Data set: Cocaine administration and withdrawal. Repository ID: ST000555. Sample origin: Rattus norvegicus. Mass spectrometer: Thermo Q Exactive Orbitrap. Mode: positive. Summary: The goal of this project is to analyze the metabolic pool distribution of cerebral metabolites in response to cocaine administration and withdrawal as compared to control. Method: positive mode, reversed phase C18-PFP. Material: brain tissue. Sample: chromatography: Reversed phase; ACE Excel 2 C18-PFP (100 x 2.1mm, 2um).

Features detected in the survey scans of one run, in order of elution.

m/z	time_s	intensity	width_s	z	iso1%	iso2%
901.7	342	4.4e4	11	-	-	-
387.3	342	4.4e4	3	-	-	-
203.1	342	4.2e4	22	-	-	-
765.5	342	3.9e4	3	-	-	-
548.3	342	3.9e4	8	-	-	-
476.6	342	3.9e4	5	-	-	-
663.0	342	3.8e4	2	-	-	-
972.6	342	3.6e4	1	-	-	-
723.4	342	3.6e4	4	-	-	-
699.2	342	3.1e4	13	-	-	-
490.3	342	3.1e4	10	-	-	-
529.6	342	3.0e4	13	-	-	-
970.2	342	2.9e4	2	-	-	-
724.6	342	2.9e4	3	-	-	-
427.3	342	2.9e4	2	-	-	-
844.3	342	2.9e4	2	-	-	-
762.5	342	2.8e4	6	-	-	-
366.4	342	5.6e4	4	-	-	-
591.4	342	5.3e4	16	1	57	-
697.5	342	3.8e4	4	-	-	-
458.5	342	3.6e4	4	-	-	-
336.6	343	3.4e4	4	-	-	-
896.5	343	1.1e5	15	-	-	-
521.6	343	2.9e4	10	-	-	-
721.1	344	1.1e5	3	1	60	-
314.5	344	3.8e4	7	-	-	-
630.8	344	3.0e4	3	-	-	-
307.4	345	5.0e4	4	-	-	-
365.2	345	4.7e4	3	-	-	-
308.3	345	4.2e4	5	-	-	-
502.4	345	3.9e4	6	-	-	-
234.1	345	3.4e4	18	-	-	-
670.5	345	3.1e4	8	-	-	-
324.2	345	1.1e5	3	1	37	-
300.2	345	1.1e5	3	-	-	-
329.3	345	9.9e4	3	-	-	-
363.2	345	8.0e4	3	-	-	-
871.5	345	6.7e4	8	-	-	-
315.2	345	6.5e4	4	-	-	-
516.4	345	2.9e4	3	-	-	-
607.6	346	4.6e4	6	-	-	-
334.2	346	3.5e4	3	-	-	-
180.2	346	7.5e4	6	-	-	-
332.1	346	5.8e4	3	-	-	-
191.2	346	5.6e4	9	-	-	-
114.2	346	5.3e4	23	-	-	-
165.0	346	4.7e4	8	-	-	-
200.2	346	3.4e4	17	-	-	-
220.2	346	3.0e4	21	-	-	-
196.0	346	2.8e4	6	-	-	-
462.4	347	8.1e4	3	1	42	29
256.8	347	4.8e4	7	-	-	-
897.5	347	6.8e4	11	-	-	-
903.8	348	4.8e4	7	-	-	-
239.3	348	3.1e4	21	-	-	-
632.3	348	9.3e4	4	1	55	-
631.4	348	4.6e4	5	-	-	-
664.6	348	4.3e4	9	-	-	-
407.4	348	4.2e4	3	-	-	-
387.6	348	4.1e4	4	-	-	-
557.2	348	4.0e4	4	-	-	-
637.5	348	4.0e4	10	-	-	-
634.3	348	3.7e4	6	1	58	-
310.2	348	3.7e4	3	-	-	-
556.3	348	2.8e4	3	-	-	-
598.4	349	7.6e4	3	-	-	-
408.6	349	6.8e4	3	-	-	-
600.6	349	6.5e4	4	-	-	-
671.5	349	5.3e4	6	-	-	-
373.4	349	4.5e4	1	-	-	-
601.5	349	4.4e4	4	-	-	-
639.5	349	4.2e4	6	-	-	-
461.4	349	4.0e4	3	-	-	-
597.4	349	3.9e4	4	-	-	-
676.4	349	3.4e4	3	1	63	-
558.0	349	3.4e4	4	-	-	-
645.3	349	3.3e4	10	-	-	-
629.2	349	3.0e4	5	-	-	-
584.3	349	2.9e4	4	-	-	-
675.5	349	2.7e4	3	-	-	-
815.7	349	1.0e5	2	1	38	26
414.4	349	8.6e4	4	1	43	-
615.6	349	6.5e4	5	-	-	-
582.6	349	5.8e4	4	-	-	-
284.4	349	4.9e4	3	-	-	-
647.5	349	4.7e4	6	-	-	-
103.2	349	4.2e4	23	-	-	-
638.6	349	3.9e4	5	-	-	-
551.5	349	3.7e4	3	1	57	-
920.4	349	3.5e4	12	-	-	-
793.3	349	3.4e4	2	-	-	-
588.9	349	3.4e4	2	-	-	-
449.6	349	3.4e4	5	-	-	-
760.6	349	3.2e4	7	-	-	-
646.5	349	3.1e4	3	-	-	-
906.0	349	3.0e4	8	1	89	-
686.5	349	2.9e4	7	-	-	-
405.4	349	2.9e4	10	-	-	-
138.2	349	2.8e4	4	-	-	-
832.8	349	2.8e4	3	-	-	-
581.4	349	2.8e4	4	-	-	-
825.7	349	7.1e4	6	1	62	-
901.7	349	5.9e4	6	-	-	-
613.8	349	5.4e4	7	1	48	-
664.1	349	4.9e4	5	-	-	-
593.4	349	4.5e4	8	-	-	-
875.7	349	4.4e4	7	-	-	-
582.3	349	4.1e4	5	-	-	-
876.7	349	4.1e4	6	1	64	-
659.6	349	3.5e4	7	-	-	-
327.3	349	3.2e4	5	-	-	-
819.8	349	3.2e4	4	-	-	-
400.3	349	2.8e4	7	-	-	-
136.2	349	2.8e4	9	-	-	-
909.6	349	2.8e4	4	-	-	-
397.2	349	2.8e4	7	-	-	-
350.2	350	1.0e5	3	-	-	-
373.0	350	5.9e4	4	-	-	-
492.5	350	4.8e4	6	-	-	-
682.1	350	4.6e4	7	1	58	-
614.4	350	4.0e4	10	-	-	-
387.3	350	3.9e4	4	-	-	-
848.5	350	3.9e4	3	-	-	-
849.4	350	3.9e4	5	-	-	-
730.2	350	3.9e4	8	1	70	-
825.1	350	3.8e4	4	-	-	-
694.3	350	3.5e4	9	-	-	-
658.5	350	3.4e4	4	-	-	-
333.3	350	3.2e4	7	-	-	-
674.6	350	3.0e4	4	-	-	-
588.4	350	3.0e4	5	-	-	-
662.4	350	2.8e4	5	-	-	-
870.4	350	7.7e4	16	-	-	-
623.3	350	6.6e4	4	1	61	-
703.4	350	5.9e4	6	1	67	-
665.3	350	5.6e4	8	-	-	-
735.4	350	5.4e4	6	-	-	-
794.4	350	5.2e4	18	-	-	-
660.3	350	5.1e4	7	1	68	-
899.6	350	3.5e4	5	-	-	-
663.0	350	3.3e4	5	-	-	-
742.4	350	3.2e4	7	-	-	-
648.5	350	3.2e4	5	-	-	-
945.7	350	3.1e4	3	1	75	-
688.6	350	3.0e4	4	-	-	-
746.5	350	2.9e4	7	-	-	-
880.9	350	2.7e4	9	-	-	-
609.3	351	1.2e5	4	-	-	-
305.3	351	8.8e4	2	-	-	-
886.1	351	7.6e4	3	1	74	-
618.7	351	7.5e4	4	-	-	-
885.0	351	7.2e4	3	-	-	-
695.5	351	6.1e4	5	-	-	-
902.7	351	5.5e4	5	-	-	-
283.2	351	5.4e4	6	-	-	-
617.7	351	5.1e4	3	-	-	-
696.5	351	5.0e4	7	1	66	-
613.5	351	4.5e4	12	-	-	-
869.4	351	4.4e4	4	-	-	-
904.8	351	4.2e4	5	-	-	-
729.7	351	3.8e4	4	1	68	-
645.6	351	3.6e4	4	-	-	-
625.3	351	3.3e4	6	1	57	-
744.6	351	3.3e4	5	-	-	-
693.5	351	3.1e4	7	-	-	-
872.5	351	3.1e4	16	-	-	-
712.5	351	2.9e4	2	-	-	-
649.7	351	2.8e4	4	-	-	-
927.7	351	2.7e4	2	1	80	-
210.3	351	2.7e4	6	-	-	-
620.5	351	1.1e5	3	-	-	-
640.2	351	7.3e4	8	1	65	-
368.7	351	6.2e4	4	-	-	-
881.9	351	5.6e4	10	-	-	-
603.4	351	5.6e4	4	-	-	-
697.7	351	5.3e4	7	1	71	-
612.3	351	4.8e4	4	-	-	-
479.5	351	3.7e4	7	-	-	-
587.5	351	3.6e4	8	-	-	-
910.5	351	3.3e4	6	1	64	-
605.5	351	3.1e4	6	-	-	-
384.3	351	3.1e4	8	-	-	-
518.1	351	3.1e4	3	-	-	-
929.7	351	3.1e4	6	-	-	-
926.6	351	2.8e4	5	-	-	-
370.4	351	1.0e5	11	-	-	-
933.7	351	6.1e4	2	-	-	-
390.5	351	5.9e4	3	-	-	-
898.5	351	4.0e4	11	-	-	-
685.4	351	3.6e4	6	-	-	-
687.5	351	3.6e4	6	-	-	-
680.4	351	3.1e4	8	-	-	-
771.5	351	2.8e4	4	-	-	-
393.4	352	9.5e4	2	1	34	-
884.1	352	5.1e4	3	-	-	-
965.4	352	4.4e4	3	-	-	-
493.4	352	4.0e4	6	-	-	-
973.9	352	3.8e4	2	-	-	-
736.4	352	3.5e4	7	-	-	-
972.8	352	3.3e4	2	-	-	-
733.4	352	3.2e4	8	-	-	-
341.3	352	2.8e4	6	-	-	-
921.5	352	3.5e4	13	-	-	-
205.2	352	3.5e4	24	-	-	-
865.7	352	2.9e4	3	-	-	-
981.9	353	2.9e4	5	-	-	-
606.6	353	2.8e4	3	-	-	-
160.4	354	5.2e4	4	-	-	-
165.0	355	5.1e4	4	-	-	-
166.2	355	3.3e4	2	-	-	-
288.8	355	3.2e4	4	-	-	-
104.3	355	6.6e4	2	-	-	-
882.4	355	4.6e4	4	1	63	-
887.6	355	3.3e4	6	-	-	-
826.1	356	9.0e4	4	-	-	-
495.2	356	7.9e4	3	-	-	-
510.7	356	4.8e4	4	-	-	-
288.0	356	3.5e4	7	-	-	-
880.3	356	2.8e4	13	-	-	-
603.4	356	1.1e5	2	-	-	-
185.2	356	1.0e5	5	-	-	-
453.3	356	9.4e4	3	-	-	-
611.7	356	8.3e4	2	1	36	-
728.4	356	4.6e4	6	1	48	-
485.2	356	4.2e4	3	-	-	-
801.7	356	3.6e4	4	-	-	-
429.8	356	3.2e4	3	-	-	-
818.6	357	1.1e5	1	1	57	-
440.2	357	1.1e5	2	1	20	17
826.7	357	9.6e4	3	-	-	-
153.2	357	8.7e4	2	-	-	-
265.0	357	8.7e4	3	1	20	-
496.0	357	8.2e4	4	-	-	-
528.5	357	7.7e4	3	-	-	-
604.2	357	7.4e4	3	-	-	-
483.8	357	6.7e4	3	-	-	-
426.2	357	6.3e4	5	-	-	-
801.0	357	5.4e4	3	-	-	-
497.0	357	5.4e4	3	-	-	-
687.0	357	4.0e4	2	-	-	-
459.3	357	4.0e4	4	-	-	-
625.4	357	3.9e4	3	-	-	-
952.0	357	3.2e4	2	-	-	-
680.7	357	3.0e4	3	-	-	-
437.2	357	2.9e4	3	-	-	-
894.0	357	2.9e4	4	-	-	-
479.3	357	2.8e4	3	-	-	-
511.2	357	2.8e4	6	-	-	-
409.4	357	9.4e4	4	-	-	-
439.5	357	8.1e4	4	-	-	-
816.3	357	4.3e4	3	-	-	-
891.0	357	4.2e4	2	1	53	-
824.9	357	3.2e4	6	-	-	-
530.8	357	3.1e4	5	-	-	-
681.4	357	3.1e4	5	-	-	-
526.2	357	2.8e4	5	-	-	-
873.3	357	2.7e4	2	1	81	-
438.5	358	8.6e4	4	-	-	-
425.7	358	5.7e4	8	-	-	-
422.5	358	2.8e4	5	-	-	-
624.1	358	5.2e4	2	-	-	-
507.5	359	6.7e4	3	-	-	-
505.3	359	5.0e4	3	-	-	-
427.3	359	3.3e4	4	-	-	-
503.2	359	6.5e4	3	1	44	-
641.6	359	5.1e4	3	-	-	-
664.3	359	3.1e4	3	-	-	-
642.3	359	6.8e4	4	-	-	-
312.1	359	5.7e4	5	-	-	-
376.9	359	4.2e4	5	-	-	-
306.4	359	3.0e4	5	-	-	-
540.3	359	2.7e4	13	-	-	-
282.2	360	4.4e4	3	-	-	-
258.0	360	3.1e4	8	-	-	-
428.4	360	4.0e4	7	-	-	-
317.8	360	3.9e4	4	-	-	-
548.7	360	3.0e4	4	-	-	-
308.9	360	2.8e4	7	-	-	-
334.7	361	9.7e4	4	-	-	-
200.1	361	8.2e4	7	-	-	-
268.1	361	8.0e4	3	-	-	-
314.1	361	7.4e4	7	-	-	-
203.0	361	7.0e4	5	-	-	-
260.4	361	6.8e4	3	-	-	-
160.3	361	5.9e4	8	-	-	-
287.2	361	5.5e4	8	-	-	-
202.0	361	5.4e4	22	-	-	-
313.0	361	5.4e4	6	-	-	-
209.9	361	5.1e4	4	-	-	-
370.9	361	4.5e4	2	-	-	-
530.3	361	4.1e4	7	-	-	-
259.0	361	4.0e4	5	-	-	-
316.8	361	3.9e4	4	-	-	-
524.4	361	3.9e4	4	-	-	-
378.8	361	3.8e4	4	-	-	-
318.8	361	3.7e4	5	-	-	-
286.2	361	3.6e4	8	-	-	-
552.2	361	3.5e4	4	-	-	-
424.5	361	3.5e4	4	-	-	-
276.0	361	3.4e4	4	-	-	-
534.1	361	3.4e4	4	-	-	-
324.9	361	3.2e4	3	-	-	-
590.1	361	3.2e4	3	-	-	-
564.5	361	3.1e4	6	-	-	-
302.1	361	3.1e4	17	-	-	-
508.2	361	3.1e4	8	-	-	-
612.5	361	3.1e4	4	-	-	-
298.1	361	3.0e4	5	-	-	-
550.8	361	2.9e4	4	-	-	-
580.3	361	2.9e4	4	-	-	-
545.5	361	2.8e4	5	-	-	-
602.2	361	2.8e4	6	-	-	-
272.1	361	2.8e4	12	-	-	-
584.2	361	2.7e4	5	-	-	-
198.2	361	1.1e5	8	-	-	-
288.9	361	9.1e4	5	-	-	-
251.1	361	8.3e4	5	-	-	-
532.3	361	4.8e4	5	1	54	-
426.6	361	4.4e4	2	-	-	-
565.6	361	3.6e4	7	-	-	-
229.0	361	3.2e4	6	-	-	-
534.9	361	3.0e4	5	-	-	-
193.0	361	2.9e4	5	-	-	-
567.5	361	2.9e4	9	-	-	-
314.5	361	1.1e5	5	-	-	-
300.1	362	1.1e5	4	-	-	-
262.8	362	9.7e4	3	-	-	-
274.7	362	9.3e4	3	-	-	-
409.0	362	5.9e4	3	-	-	-
314.8	362	5.8e4	4	-	-	-
274.0	362	5.6e4	6	-	-	-
242.9	362	5.4e4	6	-	-	-
256.1	362	4.9e4	16	-	-	-
192.1	362	4.2e4	14	-	-	-
356.9	362	4.1e4	4	-	-	-
305.1	362	3.9e4	5	-	-	-
260.9	362	3.7e4	3	-	-	-
390.2	362	3.1e4	7	-	-	-
566.4	362	2.9e4	3	-	-	-
296.1	362	2.8e4	6	-	-	-
399.1	362	2.7e4	10	-	-	-
300.5	362	1.1e5	3	-	-	-
281.3	362	5.7e4	6	-	-	-
271.0	362	5.7e4	5	-	-	-
322.8	362	5.5e4	4	-	-	-
302.8	362	4.7e4	6	-	-	-
320.8	362	4.6e4	5	-	-	-
273.0	362	4.5e4	4	-	-	-
289.8	362	4.3e4	3	-	-	-
384.9	362	4.1e4	4	1	40	-
237.1	362	3.9e4	20	-	-	-
262.1	362	3.7e4	26	-	-	-
232.1	362	3.6e4	5	-	-	-
537.4	362	3.5e4	3	-	-	-
230.9	362	3.4e4	6	-	-	-
422.3	362	3.3e4	2	-	-	-
358.4	362	3.1e4	4	-	-	-
248.2	362	3.1e4	3	-	-	-
249.0	362	3.0e4	4	-	-	-
285.0	362	3.0e4	18	-	-	-
297.1	362	2.9e4	7	-	-	-
336.9	362	2.8e4	3	-	-	-
432.0	362	2.8e4	6	-	-	-
382.8	362	2.8e4	7	-	-	-
624.5	362	2.7e4	10	-	-	-
306.7	362	2.7e4	4	-	-	-
423.7	362	2.7e4	5	-	-	-
636.2	363	3.3e4	6	-	-	-
604.4	364	4.0e4	20	-	-	-
566.7	364	4.3e4	3	-	-	-
684.5	364	2.7e4	2	-	-	-
803.2	364	3.4e4	4	-	-	-
642.1	365	1.1e5	8	1	40	-
414.9	365	7.8e4	4	1	38	-
638.2	365	7.6e4	6	-	-	-
662.8	365	6.1e4	3	-	-	-
414.0	365	6.0e4	5	-	-	-
639.3	365	5.5e4	5	-	-	-
489.3	365	4.7e4	4	1	47	-
803.6	365	4.0e4	4	1	67	-
636.4	365	4.0e4	3	-	-	-
687.4	365	4.0e4	3	-	-	-
637.4	365	3.9e4	9	-	-	-
694.4	365	3.7e4	3	-	-	-
506.4	365	3.7e4	12	-	-	-
406.1	365	3.4e4	7	-	-	-
697.2	365	3.4e4	3	-	-	-
717.5	365	3.2e4	3	-	-	-
876.4	365	2.8e4	14	-	-	-
870.4	365	1.2e5	12	1	59	-
412.9	365	1.1e5	5	-	-	-
666.2	365	1.0e5	4	1	68	-
393.1	365	6.8e4	4	-	-	-
846.5	365	6.6e4	11	-	-	-
436.4	365	5.1e4	4	-	-	-
370.4	365	4.7e4	14	-	-	-
794.4	365	4.5e4	5	1	51	-
611.4	365	4.3e4	8	-	-	-
688.5	365	4.2e4	4	-	-	-
402.9	365	3.9e4	4	-	-	-
